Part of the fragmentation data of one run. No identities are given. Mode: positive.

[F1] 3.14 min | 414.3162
>20%:
275.2575,396.3297,397.2943,397.3357
<20%:
89.0586,102.1297,107.0727,119.0846,149.0228,184.0731,263.1299,277.2679,301.1327,302.1585,354.3261,365.3062,379.2040,379.3182,382.3146,386.3373,397.2005,397.3076

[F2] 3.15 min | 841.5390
>20%:
184.0724,805.5537,823.5635

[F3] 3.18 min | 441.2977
>20%:
137.0963,149.1319,177.1256,323.2282,341.2383,381.2689,383.2510
<20%:
57.0713,109.1049,119.0881,135.0818,163.0738,191.1478,193.1566,195.1386,219.1366,247.1615,249.1380,301.1817,367.2242,385.2507,401.2497

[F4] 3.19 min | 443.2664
>20%:
309.2097,323.2250,341.2352,383.2469,443.2685
<20%:
327.2204,401.2531

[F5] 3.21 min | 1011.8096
>20%:
667.5181,1011.8117
<20%:
309.2100,685.5261,727.5408,951.7891

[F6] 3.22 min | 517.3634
>20%:
59.0619
<20%:
119.0820,133.0670,499.3331

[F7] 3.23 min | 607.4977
>20%:
323.2246,341.2343,607.4971
<20%:
359.2420,391.1868,434.7498,435.2574,478.3280,479.3356,506.3406,572.4077

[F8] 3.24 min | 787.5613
>20%:
443.2663,667.5187,727.5397,787.5541
<20%:
309.2093,327.2204,383.2443,401.2537,461.2737,635.4877,653.5009

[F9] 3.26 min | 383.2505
>20%:
323.2259,341.2375,383.2549
<20%:
365.3213

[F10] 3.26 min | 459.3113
>20%:
137.0959,219.1415,353.3213,385.2357,399.2601,442.3022,442.3211,459.3131
<20%:
59.0637,177.1281,196.1407,441.3273

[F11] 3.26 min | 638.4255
>20%:
582.2445,621.3133,638.4248
<20%:
59.0625,184.0719,377.1085,526.1676,526.1773

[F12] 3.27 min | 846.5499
>20%:
846.5483
<20%:
184.0729,279.1218,550.3474,551.2236,620.3821,620.4124,646.3962,646.4161,660.4304,695.2609,719.4282,728.5029,784.5518,792.5186,810.5079,810.5508,814.5313,828.5353,829.3495,829.5638,843.8458

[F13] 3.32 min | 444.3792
>20%:
59.0624,324.2303,444.3763
<20%:
100.1157,184.0727,309.2089,310.2154,323.2240,328.2244,341.2339,342.2375,384.2459,384.2608,402.2642,427.3166,427.3727

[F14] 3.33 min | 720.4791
>20%:
720.4810
<20%:
149.0215,184.0732,205.0881,313.1494,335.2227,337.2789,391.2744,408.3229,537.4067,537.4251,552.4190,659.2861,660.2845,660.3992,661.3900,661.4081,667.4570,678.3029,688.4548,702.4959,703.4712

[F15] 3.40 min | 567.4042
>20%:
284.2925,383.3307
<20%:
465.1143,507.2154,507.2512,525.2371

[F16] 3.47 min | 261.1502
>20%:
98.9761,158.9982,201.0291
<20%:
98.9964,99.9772,116.9900,140.0039,159.0373,159.9978,177.0172,177.0473,178.0110

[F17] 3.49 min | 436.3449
>20%:
149.0228,391.2831,436.3395
<20%:
88.1144,149.0392,167.0307,184.0751,270.0144,279.1466,395.2495,418.3543

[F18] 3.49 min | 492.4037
>20%:
102.1286,363.1680,419.2350,475.3000,492.4004
<20%:
100.1177,251.0475,307.1132

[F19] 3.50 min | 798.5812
>20%:
391.2830,780.5466
<20%:
149.0226,167.0337,184.0730,261.1478,279.1602,408.3086

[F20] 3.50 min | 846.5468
>20%:
846.5347
<20%:
184.0735,646.4102,650.4141,660.4041,660.4245,663.4776,787.4884,788.5310,796.5477,810.5211,828.5221

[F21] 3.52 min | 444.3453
>20%:
184.0711,233.1527,332.1940,353.2473,370.2758,399.3296,427.3109
<20%:
86.0977,102.1292,185.1215,297.1804,315.1798,315.1967,324.2303,333.1776,368.1847,371.2553,384.2559,414.2488,414.7537,419.2332,427.3679

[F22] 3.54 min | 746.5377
>20%:
728.5233,746.5400
<20%:
177.0907,184.0726,356.2937,413.2631,655.3172

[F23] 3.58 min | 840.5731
>20%:
804.5508,822.5596,840.5710
<20%:
184.0725,672.4216

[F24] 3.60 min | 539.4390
>20%:
59.0619,230.2527,479.3445,539.4338
<20%:
271.1522,375.1979,419.1739,504.4152,522.3512

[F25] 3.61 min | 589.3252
>20%:
589.3260
<20%:
59.0628,119.0866,171.1027,316.1898,370.3454,370.3760,383.3284,384.3272,384.3579,529.3661,571.4227,572.3322

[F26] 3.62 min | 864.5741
>20%:
864.5813
<20%:
184.0720,474.3474,474.4197,681.5112,681.5433,805.4974,806.5655,828.5623,833.4366,846.5647

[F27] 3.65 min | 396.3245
>20%:
149.0237,396.3265
<20%:
71.0874,101.0568,113.1344,149.0947,249.0768,261.1483,267.0811,289.2503,361.2021,379.2084,379.2291,379.3126

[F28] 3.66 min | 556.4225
>20%:
177.0923,556.4234
<20%:
89.0618,133.0649,223.0565,357.0998,371.1017,371.2112,371.2390,372.1111,373.0932,496.2451,539.2508,539.2918

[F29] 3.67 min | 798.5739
>20%:
391.2848,780.5502,798.5669
<20%:
149.0236,167.0333,184.0731,279.1599,762.5460

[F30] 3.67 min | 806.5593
>20%:
806.5591
<20%:
184.0741,391.2899,399.2552,399.3504,414.2746,415.2219,415.2755,416.2192,416.3858,478.3178,650.4385,650.4568,662.4510,680.4622,694.4523,756.5292,771.5465,774.5395,776.3524,788.5506,803.9915

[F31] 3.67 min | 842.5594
>20%:
184.0727,806.5589,824.5748
<20%:
185.0793,674.4329,788.5393

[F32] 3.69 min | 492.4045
>20%:
102.1281,307.1104,363.1711,419.2359,475.2951,492.4038
<20%:
60.0899,100.1154,195.0372,251.0408,251.0490

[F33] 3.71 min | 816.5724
>20%:
798.5597,816.5735
<20%:
184.0732,716.4818,780.5429

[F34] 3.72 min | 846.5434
>20%:
846.5441
<20%:
184.0731,620.3909,650.4017,663.5212,702.4413,786.5198,786.5452,788.5473,810.5191,828.5323,829.3512

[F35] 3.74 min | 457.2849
>20%:
323.2253,397.2906,401.2214,415.3035,457.2847
<20%:
155.0321,173.0395,285.1693,289.0945,337.2409,341.2401,345.1639,355.2547,440.2629

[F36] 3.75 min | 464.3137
>20%:
423.3225,447.2878,464.3137
<20%:
181.0255,441.3353

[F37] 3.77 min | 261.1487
>20%:
98.9759,99.9788,141.0025,158.9974,160.0365
<20%:
116.9876,141.0362,159.0353,159.9964,160.0124,177.0042,201.1164

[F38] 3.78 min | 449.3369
>20%:
59.0625,449.3383
<20%:
408.3555,426.3675

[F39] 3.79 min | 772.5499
>20%:
184.0734,754.5359,772.5422

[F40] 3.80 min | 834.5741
>20%:
817.5469,834.5739
<20%:
576.2696,632.3312,660.4001,688.3945,761.4826

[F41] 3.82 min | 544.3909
>20%:
184.0802,385.3338,485.3610,509.3064,544.3885
<20%:
224.0281,502.3423

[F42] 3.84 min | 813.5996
>20%:
184.0732,413.2651,795.5391
<20%:
185.0761,630.4722,661.4292,754.4636,760.5344

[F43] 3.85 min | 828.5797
>20%:
184.0729,792.5439,796.5464,810.5647
<20%:
660.4234,769.4394,778.5381

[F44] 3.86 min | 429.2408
>20%:
429.2419
<20%:
59.0640,100.1124,165.0944,184.0726,221.1523,222.1664,355.2234,369.1942,383.3321,393.3614,411.3707

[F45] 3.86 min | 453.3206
>20%:
59.0638,229.0659,239.1466,240.1546,341.1909,436.3338
<20%:
86.0950,118.0887,264.2458

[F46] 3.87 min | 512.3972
>20%:
177.0909,327.1981,512.4037
<20%:
88.1129,89.0634,133.0635,239.1434,271.1078,334.1703,363.3195,379.3658,389.3474,408.2770,421.3665,431.3555,439.3254,467.3512,467.3817,477.3569,477.4181,495.3603,495.3989

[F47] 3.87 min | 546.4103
>20%:
369.3525,546.4154
<20%:
161.1293,383.3285,427.3041

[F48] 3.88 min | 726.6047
>20%:
149.0236,391.2841
<20%:
167.0328,261.1482,279.1586,708.5056,726.5962

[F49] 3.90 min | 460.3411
>20%:
195.1382,331.1876,387.2549,443.3137,460.3463
<20%:
151.1488,184.0723,195.1483,233.1550,363.3092,425.3116,426.3135

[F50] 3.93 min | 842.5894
>20%:
806.5703,824.5788,842.5875
<20%:
184.0728

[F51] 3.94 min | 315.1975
>20%:
203.0701
<20%:
88.1143,98.9750,185.0646

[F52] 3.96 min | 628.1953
>20%:
223.0632,355.0697,371.1001,445.1216,628.1937
<20%:
267.0002,281.0515,285.0088,297.0830,299.0625,341.0182,429.0896,593.1566,611.1673,611.3264

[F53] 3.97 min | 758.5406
>20%:
740.5262,758.5457
<20%:
184.0726,281.0465,358.3116,368.2563,413.2726,698.3721,698.4448

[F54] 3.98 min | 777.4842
>20%:
219.1744,648.3275,759.5623,777.4879
<20%:
179.1061,184.0731,185.0769,306.1122,383.3286,387.2340,524.2747,592.2546,704.3869,717.3876,742.4439,757.5323,760.5077

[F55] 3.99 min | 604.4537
>20%:
369.3527
<20%:
587.4263

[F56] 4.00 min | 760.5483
>20%:
184.0733,742.5363,760.5468

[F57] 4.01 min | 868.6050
>20%:
832.5815,850.5908,868.5969
<20%:
184.0737,742.5012,809.4675

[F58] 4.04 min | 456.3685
>20%:
333.3169,351.3290,439.3413,456.3649
<20%:
149.1347,315.3034,315.3174,317.3221,333.3347,361.3139,379.3203,395.3514,396.2939,397.3309,414.2634,415.2733,421.3402,426.7609

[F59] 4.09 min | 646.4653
>20%:
369.3516,629.3734,646.4669
<20%:
243.0887,261.0910,313.1643,367.3368,383.3332,467.3759,573.3096,629.4440

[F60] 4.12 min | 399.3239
>20%:
399.3297
<20%:
55.0583,59.0641,81.0710,88.1104,101.0941,109.0641,137.0644,159.0844,159.1202,163.0690,173.0940,191.1122,199.0731,216.9396,247.2398,255.1742,256.9717,275.2370,299.1660,338.9658,381.3158

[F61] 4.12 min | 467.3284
>20%:
175.0157,231.0796,355.2093,411.2607
<20%:
355.1929

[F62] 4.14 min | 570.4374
>20%:
177.0913,383.3323,570.4387
<20%:
133.0678,371.2079,371.2345,478.3099,489.4802,493.3864,535.4734,553.4077,553.4820

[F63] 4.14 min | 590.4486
>20%:
369.3513,590.4518
<20%:
104.1088,161.1327,184.0740,200.2379,367.3338,383.3326,555.4012,573.3959,573.4325

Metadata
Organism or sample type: Rattus norvegicus
Method: reversed phase LC-QTOF
Genotype: high capacity runner
Time: 52 weeks of diet
Feeding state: Fed
Treatment: ad libitum feeding
Material: plasma
Title: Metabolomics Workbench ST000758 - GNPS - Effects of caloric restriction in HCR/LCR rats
